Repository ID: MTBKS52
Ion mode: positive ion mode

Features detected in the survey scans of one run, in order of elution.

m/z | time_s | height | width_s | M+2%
746.588 | 1024 | 2.0e1 | 7 | -
511.507 | 1024 | 1.9e1 | 4 | -
355.284 | 1024 | 1.8e1 | 9 | -
692.690 | 1025 | 4.6e1 | 6 | -
523.495 | 1025 | 2.8e1 | 8 | -
528.543 | 1025 | 2.3e1 | 5 | -
598.635 | 1025 | 2.2e1 | 7 | -
540.441 | 1025 | 1.9e1 | 5 | -
498.385 | 1025 | 1.2e1 | 6 | -
588.549 | 1025 | 5.1e1 | 13 | -
357.261 | 1025 | 5.0e1 | 5 | -
548.517 | 1025 | 4.8e1 | 12 | -
649.643 | 1025 | 4.6e1 | 8 | -
445.317 | 1025 | 4.2e1 | 11 | -
535.493 | 1025 | 4.1e1 | 6 | -
955.628 | 1025 | 3.4e1 | 7 | -
406.330 | 1025 | 2.9e1 | 5 | -
736.736 | 1025 | 2.0e1 | 2 | -
484.480 | 1025 | 1.7e1 | 4 | -
533.358 | 1025 | 1.7e1 | 4 | -
603.563 | 1026 | 4.9e1 | 5 | -
704.681 | 1026 | 4.5e1 | 5 | -
522.500 | 1026 | 3.6e1 | 28 | -
718.697 | 1026 | 3.6e1 | 4 | -
675.668 | 1026 | 2.7e1 | 6 | -
498.504 | 1026 | 2.6e1 | 12 | -
586.549 | 1026 | 2.6e1 | 3 | -
570.605 | 1026 | 2.4e1 | 4 | -
542.568 | 1026 | 2.2e1 | 6 | -
519.465 | 1026 | 2.0e1 | 5 | -
124.088 | 1026 | 1.6e1 | 6 | -
551.525 | 1026 | 4.3e1 | 9 | -
569.584 | 1026 | 3.2e1 | 8 | -
671.621 | 1026 | 3.1e1 | 9 | -
547.489 | 1026 | 2.8e1 | 3 | -
466.429 | 1026 | 2.1e1 | 5 | -
527.430 | 1026 | 1.4e1 | 2 | -
567.569 | 1027 | 5.0e1 | 11 | -
692.676 | 1027 | 4.7e1 | 5 | -
357.267 | 1027 | 4.3e1 | 19 | -
673.636 | 1027 | 3.6e1 | 6 | -
716.698 | 1027 | 3.4e1 | 4 | -
560.518 | 1027 | 3.4e1 | 4 | -
587.526 | 1027 | 3.2e1 | 3 | -
525.513 | 1027 | 2.9e1 | 4 | -
533.475 | 1027 | 2.8e1 | 5 | -
723.673 | 1027 | 2.7e1 | 4 | -
112.089 | 1027 | 2.1e1 | 7 | -
501.390 | 1027 | 1.5e1 | 4 | -
392.304 | 1027 | 1.1e1 | 4 | -
601.531 | 1027 | 4.7e1 | 4 | -
512.521 | 1027 | 3.5e1 | 8 | -
611.632 | 1027 | 3.1e1 | 7 | -
653.589 | 1027 | 2.6e1 | 3 | -
313.241 | 1027 | 2.4e1 | 4 | -
473.347 | 1027 | 1.9e1 | 3 | -
438.385 | 1027 | 1.6e1 | 9 | -
627.567 | 1028 | 3.5e1 | 5 | -
724.672 | 1028 | 2.6e1 | 5 | -
492.443 | 1028 | 1.7e1 | 5 | -
129.992 | 1028 | 2.4e1 | 9 | -
265.966 | 1028 | 2.0e1 | 12 | -
226.958 | 1028 | 1.8e1 | 4 | -
563.539 | 1029 | 4.2e1 | 12 | -
670.623 | 1029 | 3.8e1 | 5 | -
737.553 | 1029 | 3.5e1 | 9 | -
103.960 | 1029 | 2.4e1 | 18 | -
415.306 | 1029 | 2.4e1 | 4 | -
452.414 | 1029 | 2.4e1 | 5 | -
129.988 | 1029 | 2.0e1 | 9 | -
429.318 | 1029 | 3.2e1 | 4 | -
512.525 | 1029 | 2.8e1 | 6 | -
688.439 | 1029 | 2.5e1 | 4 | -
707.489 | 1029 | 2.4e1 | 8 | -
740.683 | 1029 | 1.9e1 | 5 | -
536.509 | 1030 | 4.5e1 | 4 | -
559.491 | 1030 | 2.8e1 | 8 | -
713.679 | 1030 | 1.9e1 | 5 | -
489.339 | 1030 | 1.9e1 | 5 | -
577.394 | 1030 | 1.8e1 | 7 | -
480.444 | 1030 | 1.7e1 | 4 | -
419.321 | 1030 | 4.7e1 | 10 | -
736.541 | 1030 | 4.1e1 | 7 | -
645.611 | 1030 | 4.1e1 | 4 | -
533.486 | 1030 | 3.0e1 | 12 | -
695.703 | 1030 | 3.0e1 | 7 | -
706.506 | 1030 | 2.7e1 | 7 | -
583.601 | 1030 | 2.5e1 | 5 | -
273.173 | 1030 | 2.4e1 | 9 | -
844.638 | 1031 | 3.7e1 | 5 | -
587.518 | 1031 | 3.6e1 | 5 | -
526.540 | 1031 | 3.5e1 | 5 | -
586.520 | 1031 | 3.4e1 | 6 | -
555.575 | 1031 | 2.8e1 | 8 | -
674.650 | 1032 | 4.8e1 | 4 | -
670.629 | 1032 | 4.7e1 | 6 | -
575.534 | 1032 | 3.3e1 | 5 | -
744.518 | 1032 | 2.5e1 | 4 | -
541.544 | 1032 | 2.4e1 | 7 | -
558.491 | 1032 | 2.3e1 | 4 | -
355.278 | 1032 | 2.0e1 | 4 | -
261.139 | 1032 | 1.6e1 | 8 | -
112.087 | 1032 | 1.5e1 | 2 | -
588.551 | 1032 | 4.5e1 | 2 | -
595.603 | 1032 | 4.4e1 | 3 | -
744.496 | 1032 | 3.4e1 | 5 | -
663.652 | 1032 | 3.3e1 | 5 | -
406.335 | 1032 | 3.2e1 | 23 | -
532.483 | 1032 | 2.5e1 | 9 | -
530.473 | 1032 | 1.9e1 | 4 | -
741.705 | 1032 | 1.4e1 | 5 | -
577.542 | 1033 | 4.4e1 | 5 | -
659.624 | 1033 | 3.9e1 | 3 | -
573.505 | 1033 | 3.9e1 | 17 | -
637.649 | 1033 | 3.9e1 | 3 | -
677.673 | 1033 | 3.3e1 | 4 | -
509.493 | 1033 | 1.9e1 | 6 | -
617.576 | 1033 | 5.0e1 | 5 | -
686.661 | 1033 | 4.8e1 | 6 | -
690.682 | 1033 | 4.5e1 | 3 | -
959.579 | 1033 | 4.5e1 | 4 | -
553.549 | 1033 | 4.2e1 | 6 | -
555.560 | 1033 | 2.9e1 | 9 | -
703.683 | 1033 | 2.7e1 | 8 | -
273.169 | 1033 | 2.4e1 | 6 | -
485.382 | 1033 | 1.6e1 | 4 | -
366.327 | 1033 | 1.6e1 | 4 | -
146.986 | 1034 | 3.8e1 | 11 | -
570.467 | 1034 | 3.8e1 | 7 | -
696.645 | 1034 | 3.5e1 | 4 | -
313.236 | 1034 | 3.2e1 | 6 | -
627.560 | 1034 | 2.9e1 | 4 | -
685.215 | 1034 | 2.7e1 | 7 | -
265.971 | 1034 | 2.6e1 | 9 | -
371.282 | 1034 | 2.5e1 | 10 | -
226.956 | 1034 | 1.8e1 | 2 | -
676.676 | 1034 | 5.1e1 | 7 | -
635.632 | 1034 | 4.9e1 | 9 | -
548.523 | 1034 | 4.4e1 | 8 | -
654.593 | 1034 | 4.0e1 | 4 | -
539.530 | 1034 | 3.5e1 | 13 | -
684.205 | 1034 | 3.3e1 | 6 | -
720.550 | 1034 | 2.0e1 | 5 | -
420.324 | 1034 | 1.7e1 | 10 | -
407.324 | 1034 | 1.2e1 | 7 | -
661.635 | 1035 | 4.6e1 | 9 | -
682.645 | 1035 | 4.3e1 | 3 | -
563.529 | 1035 | 4.0e1 | 8 | -
537.517 | 1035 | 3.6e1 | 13 | -
708.708 | 1035 | 3.6e1 | 7 | -
698.228 | 1035 | 2.9e1 | 6 | -
527.537 | 1035 | 1.3e1 | 6 | -
672.642 | 1035 | 5.1e1 | 3 | -
567.560 | 1035 | 4.6e1 | 5 | -
714.614 | 1035 | 4.2e1 | 2 | -
533.481 | 1035 | 3.2e1 | 9 | -
583.608 | 1035 | 2.5e1 | 5 | -
529.432 | 1035 | 2.4e1 | 6 | -
699.233 | 1035 | 2.2e1 | 4 | -
124.091 | 1035 | 1.7e1 | 7 | -
408.377 | 1035 | 1.2e1 | 5 | -
665.654 | 1036 | 4.5e1 | 5 | -
628.582 | 1036 | 4.4e1 | 7 | -
507.462 | 1036 | 2.8e1 | 4 | -
391.292 | 1036 | 2.4e1 | 9 | -
129.992 | 1036 | 2.3e1 | 14 | -
499.390 | 1036 | 1.1e1 | 3 | -
633.611 | 1036 | 4.9e1 | 7 | -
671.608 | 1036 | 3.8e1 | 4 | -
719.555 | 1036 | 3.6e1 | 6 | -
701.667 | 1036 | 3.2e1 | 3 | -
512.513 | 1036 | 2.9e1 | 7 | -
103.957 | 1036 | 1.9e1 | 10 | -
147.938 | 1036 | 1.2e1 | 5 | -
548.514 | 1037 | 4.3e1 | 6 | -
525.526 | 1037 | 2.8e1 | 6 | -
577.414 | 1037 | 2.0e1 | 5 | -
577.551 | 1037 | 4.5e1 | 7 | -
612.552 | 1037 | 3.6e1 | 6 | -
518.457 | 1037 | 2.9e1 | 7 | -
394.345 | 1037 | 1.7e1 | 6 | -
603.555 | 1038 | 5.0e1 | 12 | -
643.588 | 1038 | 4.8e1 | 17 | -
385.296 | 1038 | 4.0e1 | 23 | -
655.595 | 1038 | 3.6e1 | 5 | -
586.530 | 1038 | 3.4e1 | 9 | -
959.565 | 1038 | 2.7e1 | 4 | -
484.393 | 1038 | 1.9e1 | 4 | -
467.438 | 1038 | 1.4e1 | 3 | -
394.357 | 1038 | 1.4e1 | 6 | -
111.018 | 1038 | 9.1e0 | 2 | -
524.508 | 1038 | 4.4e1 | 5 | -
752.543 | 1038 | 3.5e1 | 2 | -
621.457 | 1038 | 3.2e1 | 4 | -
584.612 | 1038 | 2.7e1 | 6 | -
544.475 | 1038 | 2.2e1 | 6 | -
557.460 | 1038 | 2.0e1 | 5 | -
571.600 | 1038 | 1.2e1 | 3 | -
534.495 | 1039 | 3.2e1 | 5 | -
521.482 | 1039 | 3.0e1 | 7 | -
545.475 | 1039 | 3.0e1 | 7 | -
102.093 | 1039 | 2.5e1 | 10 | -
513.417 | 1039 | 2.1e1 | 5 | -
410.356 | 1039 | 1.9e1 | 3 | -
607.588 | 1039 | 5.1e1 | 4 | -
614.545 | 1039 | 5.0e1 | 11 | -
631.596 | 1039 | 4.6e1 | 4 | -
217.108 | 1039 | 3.3e1 | 6 | -
508.476 | 1039 | 2.7e1 | 6 | -
429.320 | 1039 | 2.6e1 | 4 | -
735.721 | 1039 | 1.5e1 | 4 | -
551.532 | 1040 | 4.1e1 | 6 | -
700.670 | 1040 | 3.7e1 | 5 | -
313.240 | 1040 | 2.9e1 | 9 | -
583.600 | 1040 | 2.9e1 | 3 | -
747.558 | 1040 | 2.9e1 | 5 | -
112.091 | 1040 | 2.3e1 | 4 | -
511.501 | 1040 | 2.2e1 | 6 | -
549.517 | 1040 | 3.9e1 | 15 | -
413.275 | 1040 | 3.9e1 | 9 | -
520.486 | 1040 | 3.7e1 | 15 | -
419.322 | 1040 | 3.0e1 | 8 | -
421.335 | 1040 | 2.4e1 | 12 | -
528.552 | 1040 | 1.8e1 | 7 | -
331.211 | 1040 | 1.7e1 | 4 | -
341.274 | 1040 | 1.6e1 | 7 | -
477.422 | 1040 | 1.1e1 | 6 | -
401.293 | 1041 | 4.7e1 | 39 | -
663.657 | 1041 | 3.6e1 | 6 | -
510.493 | 1041 | 3.5e1 | 4 | -
728.672 | 1041 | 3.1e1 | 4 | -
681.666 | 1041 | 3.0e1 | 4 | -
738.694 | 1041 | 2.7e1 | 6 | -
709.502 | 1041 | 2.4e1 | 6 | -
226.954 | 1041 | 1.9e1 | 6 | -
158.968 | 1041 | 1.8e1 | 16 | -
493.448 | 1041 | 1.6e1 | 3 | -
472.493 | 1041 | 1.1e1 | 4 | -
666.666 | 1041 | 5.1e1 | 4 | -
508.490 | 1041 | 4.1e1 | 14 | -
597.631 | 1041 | 2.6e1 | 4 | -
770.714 | 1041 | 2.3e1 | 6 | -
702.667 | 1042 | 4.8e1 | 7 | -
710.673 | 1042 | 3.6e1 | 4 | -
569.583 | 1042 | 3.1e1 | 7 | -
599.538 | 1042 | 2.8e1 | 3 | -
584.611 | 1042 | 2.6e1 | 4 | -
265.968 | 1042 | 2.5e1 | 5 | -
757.670 | 1042 | 2.2e1 | 9 | -
490.420 | 1042 | 1.9e1 | 4 | -
959.579 | 1042 | 1.7e1 | 4 | -
614.559 | 1042 | 4.8e1 | 3 | -
522.496 | 1042 | 4.3e1 | 20 | -
712.678 | 1042 | 3.5e1 | 10 | -
587.519 | 1042 | 3.5e1 | 9 | -
512.520 | 1042 | 3.1e1 | 5 | -
571.478 | 1042 | 3.1e1 | 3 | -
558.495 | 1042 | 2.9e1 | 7 | -
445.324 | 1042 | 2.7e1 | 5 | -
532.489 | 1042 | 2.5e1 | 6 | -
265.964 | 1042 | 2.2e1 | 6 | -
758.749 | 1042 | 1.5e1 | 5 | -
449.382 | 1042 | 1.1e1 | 7 | -
581.581 | 1043 | 4.4e1 | 11 | -
534.502 | 1043 | 4.2e1 | 19 | -
547.490 | 1043 | 3.8e1 | 9 | -
641.573 | 1043 | 3.2e1 | 9 | -
273.168 | 1043 | 2.9e1 | 9 | -
478.435 | 1043 | 1.4e1 | 5 | -
504.462 | 1043 | 1.3e1 | 6 | -
574.536 | 1043 | 4.7e1 | 10 | -
556.583 | 1043 | 3.0e1 | 8 | -
492.457 | 1043 | 1.9e1 | 5 | -
507.460 | 1043 | 1.5e1 | 2 | -
479.437 | 1043 | 1.2e1 | 8 | -
464.430 | 1043 | 1.1e1 | 5 | -
601.542 | 1044 | 5.1e1 | 17 | -
680.704 | 1044 | 4.3e1 | 5 | -
539.534 | 1044 | 3.7e1 | 12 | -
546.500 | 1044 | 3.4e1 | 17 | -
570.593 | 1044 | 3.3e1 | 5 | -
599.523 | 1044 | 3.0e1 | 5 | -
673.644 | 1044 | 2.8e1 | 3 | -
559.506 | 1044 | 2.6e1 | 4 | -
528.426 | 1044 | 2.5e1 | 4 | -
587.530 | 1044 | 3.8e1 | 18 | -
611.526 | 1044 | 3.7e1 | 5 | -
443.337 | 1044 | 3.0e1 | 4 | -
621.456 | 1044 | 2.9e1 | 4 | -
510.500 | 1044 | 2.9e1 | 7 | -
533.490 | 1044 | 2.8e1 | 4 | -
555.574 | 1044 | 2.3e1 | 6 | -
516.450 | 1044 | 1.5e1 | 5 | -
136.023 | 1044 | 1.4e1 | 5 | -
659.612 | 1045 | 3.8e1 | 7 | -
657.597 | 1045 | 3.6e1 | 6 | -
671.608 | 1045 | 3.3e1 | 2 | -
480.463 | 1045 | 2.1e1 | 4 | -
341.265 | 1045 | 1.9e1 | 7 | -
261.134 | 1045 | 1.6e1 | 5 | -
366.319 | 1045 | 1.4e1 | 7 | -
637.646 | 1045 | 4.5e1 | 9 | -
445.317 | 1045 | 3.7e1 | 4 | -
487.373 | 1045 | 3.0e1 | 5 | -
933.531 | 1045 | 1.1e1 | 5 | -
536.521 | 1046 | 5.1e1 | 11 | -
672.632 | 1046 | 4.7e1 | 6 | -
694.690 | 1046 | 4.6e1 | 5 | -
698.639 | 1046 | 3.7e1 | 8 | -
551.522 | 1046 | 3.5e1 | 6 | -
335.282 | 1046 | 1.3e1 | 4 | -
146.986 | 1046 | 3.0e1 | 3 | -
371.282 | 1046 | 2.4e1 | 8 | -
778.531 | 1046 | 2.2e1 | 5 | -
738.706 | 1046 | 1.9e1 | 4 | -
629.583 | 1047 | 4.5e1 | 7 | -
763.523 | 1047 | 4.1e1 | 4 | -
570.480 | 1047 | 3.3e1 | 11 | -
711.645 | 1047 | 3.0e1 | 4 | -
544.480 | 1047 | 2.4e1 | 6 | -
802.615 | 1047 | 1.9e1 | 3 | -
780.531 | 1047 | 1.9e1 | 4 | -
407.348 | 1047 | 1.6e1 | 5 | -
438.383 | 1047 | 1.6e1 | 5 | -
488.383 | 1047 | 1.2e1 | 7 | -
747.423 | 1047 | 4.2e1 | 3 | -
561.505 | 1047 | 4.1e1 | 4 | -
686.440 | 1047 | 3.6e1 | 4 | -
535.500 | 1047 | 3.6e1 | 3 | -
862.606 | 1047 | 3.4e1 | 3 | -
905.518 | 1047 | 2.4e1 | 4 | -
531.377 | 1047 | 1.5e1 | 5 | -
624.644 | 1048 | 5.2e1 | 6 | -
672.627 | 1048 | 5.1e1 | 3 | -
577.551 | 1048 | 4.6e1 | 13 | -
652.671 | 1048 | 4.6e1 | 2 | -
663.650 | 1048 | 4.5e1 | 4 | -
574.527 | 1048 | 4.3e1 | 6 | -
708.714 | 1048 | 4.3e1 | 5 | -
682.626 | 1048 | 3.7e1 | 2 | -
429.313 | 1048 | 2.7e1 | 5 | -
531.466 | 1048 | 2.2e1 | 6 | -
415.296 | 1048 | 2.0e1 | 4 | -
597.616 | 1048 | 3.4e1 | 4 | -
661.647 | 1048 | 3.4e1 | 5 | -
651.662 | 1048 | 2.7e1 | 6 | -
542.575 | 1048 | 2.4e1 | 7 | -
507.459 | 1048 | 2.3e1 | 4 | -
752.542 | 1048 | 1.7e1 | 5 | -
628.579 | 1049 | 4.7e1 | 14 | -
656.610 | 1049 | 4.1e1 | 21 | -
704.673 | 1049 | 3.8e1 | 4 | -
627.558 | 1049 | 3.4e1 | 8 | -
747.550 | 1049 | 3.0e1 | 3 | -
583.593 | 1049 | 2.7e1 | 5 | -
505.451 | 1049 | 2.4e1 | 6 | -
506.471 | 1049 | 2.3e1 | 2 | -
553.557 | 1049 | 4.3e1 | 3 | -
584.604 | 1049 | 3.6e1 | 4 | -
413.268 | 1049 | 3.3e1 | 5 | -
598.625 | 1049 | 2.8e1 | 8 | -
710.673 | 1049 | 2.5e1 | 5 | -
701.678 | 1049 | 1.8e1 | 7 | -
727.678 | 1049 | 1.8e1 | 4 | -
452.402 | 1049 | 1.8e1 | 5 | -
410.355 | 1049 | 1.6e1 | 8 | -
481.452 | 1049 | 1.0e1 | 8 | -
661.478 | 1050 | 5.0e1 | 4 | -
642.589 | 1050 | 3.9e1 | 8 | -
657.601 | 1050 | 3.2e1 | 2 | -
625.538 | 1050 | 2.3e1 | 4 | -
611.515 | 1050 | 2.0e1 | 4 | -
484.485 | 1050 | 1.9e1 | 3 | -
720.700 | 1050 | 3.8e1 | 7 | -
313.239 | 1050 | 3.0e1 | 19 | -
542.560 | 1050 | 2.6e1 | 14 | -
782.725 | 1050 | 2.3e1 | 5 | -
681.611 | 1050 | 2.2e1 | 5 | -
136.025 | 1050 | 1.6e1 | 6 | -
173.079 | 1050 | 1.1e1 | 3 | -
638.661 | 1051 | 5.1e1 | 5 | -
551.527 | 1051 | 4.4e1 | 7 | -
217.109 | 1051 | 3.3e1 | 17 | -
559.493 | 1051 | 2.6e1 | 5 | -
861.679 | 1051 | 1.0e1 | 5 | -
560.510 | 1051 | 4.3e1 | 5 | -
714.677 | 1051 | 3.9e1 | 4 | -
571.483 | 1051 | 3.5e1 | 7 | -
663.657 | 1051 | 3.4e1 | 5 | -
537.519 | 1051 | 2.9e1 | 5 | -
523.494 | 1051 | 2.8e1 | 10 | -
112.088 | 1051 | 2.8e1 | 8 | -
305.166 | 1051 | 1.0e1 | 5 | -
586.527 | 1052 | 4.4e1 | 9 | -
585.512 | 1052 | 3.5e1 | 4 | -
611.635 | 1052 | 2.9e1 | 7 | -
685.452 | 1052 | 2.9e1 | 8 | -
679.684 | 1052 | 3.4e1 | 5 | -
535.492 | 1052 | 3.2e1 | 7 | -
508.482 | 1052 | 3.0e1 | 3 | -
